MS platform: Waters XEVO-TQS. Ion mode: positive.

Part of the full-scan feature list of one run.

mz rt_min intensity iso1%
195.804 1.29 2.0e6 -
133.079 1.29 2.0e6 -
218.782 1.29 1.8e6 -
134.871 1.29 1.7e6 -
81.171 1.30 3.2e6 -
57.105 1.30 3.1e6 -
280.162 1.30 2.7e6 -
133.207 1.30 2.5e6 -
152.728 1.30 1.9e6 -
122.262 1.30 1.9e6 -
71.762 1.30 1.9e6 -
107.221 1.30 1.5e6 -
180.570 1.32 2.7e6 -
82.067 1.32 2.6e6 -
81.875 1.32 2.4e6 -
218.910 1.32 2.4e6 -
55.504 1.32 2.0e6 -
94.036 1.32 1.7e6 -
83.283 1.34 2.6e6 -
195.932 1.34 2.6e6 -
132.887 1.34 2.5e6 -
138.135 1.34 2.1e6 -
152.856 1.34 2.1e6 -
114.133 1.34 1.9e6 -
93.075 1.34 1.8e6 -
157.593 1.34 1.5e6 -
137.367 1.35 6.1e6 -
280.098 1.35 2.8e6 -
196.636 1.35 2.8e6 -
138.007 1.35 2.4e6 -
67.729 1.35 2.4e6 -
125.334 1.35 2.3e6 -
112.277 1.35 2.0e6 -
152.792 1.35 1.9e6 -
81.747 1.35 1.5e6 -
177.114 1.37 2.8e6 -
176.730 1.37 2.4e6 -
177.626 1.37 2.3e6 -
137.623 1.37 1.8e6 -
87.955 1.37 1.8e6 -
81.619 1.37 1.4e6 -
80.658 1.39 3.0e6 -
67.665 1.39 3.0e6 -
122.198 1.39 2.6e6 -
119.766 1.39 2.0e6 -
181.211 1.39 1.9e6 -
142.871 1.39 1.8e6 -
67.921 1.39 1.7e6 -
71.698 1.39 1.7e6 -
176.666 1.40 2.4e6 -
67.857 1.40 2.2e6 -
68.049 1.40 2.2e6 -
72.018 1.40 1.9e6 -
71.826 1.40 1.7e6 -
177.882 1.40 1.7e6 -
59.409 1.40 1.6e6 -
178.458 1.42 4.1e6 -
161.305 1.42 2.5e6 -
219.166 1.42 2.4e6 -
124.438 1.42 2.4e6 -
132.631 1.42 2.3e6 -
280.034 1.42 2.2e6 -
158.169 1.42 1.7e6 -
157.529 1.42 1.5e6 -
121.878 1.44 2.8e6 -
67.793 1.44 2.6e6 -
157.721 1.44 2.3e6 -
70.610 1.44 2.0e6 -
123.222 1.44 1.9e6 -
177.050 1.44 1.4e6 -
132.503 1.45 3.1e6 -
124.502 1.45 2.8e6 -
196.060 1.45 2.4e6 -
138.199 1.45 2.2e6 -
70.930 1.45 1.7e6 -
110.293 1.47 2.7e6 -
137.751 1.47 2.2e6 -
152.600 1.47 2.2e6 -
81.939 1.47 2.1e6 -
82.259 1.47 1.9e6 -
134.807 1.47 1.8e6 -
135.831 1.49 2.4e6 -
80.594 1.49 2.2e6 -
219.230 1.49 2.0e6 -
84.179 1.50 3.0e6 -
68.113 1.50 2.3e6 -
132.759 1.50 2.3e6 -
109.333 1.50 2.2e6 -
148.504 1.52 3.0e6 -
93.075 1.52 2.3e6 -
134.999 1.52 2.1e6 -
152.664 1.52 2.1e6 -
95.508 1.52 1.8e6 -
70.802 1.52 1.7e6 -
178.138 1.52 1.6e6 -
138.071 1.54 2.2e6 -
139.351 1.54 2.1e6 -
83.539 1.55 2.3e6 -
133.079 1.55 2.0e6 -
177.818 1.55 1.9e6 -
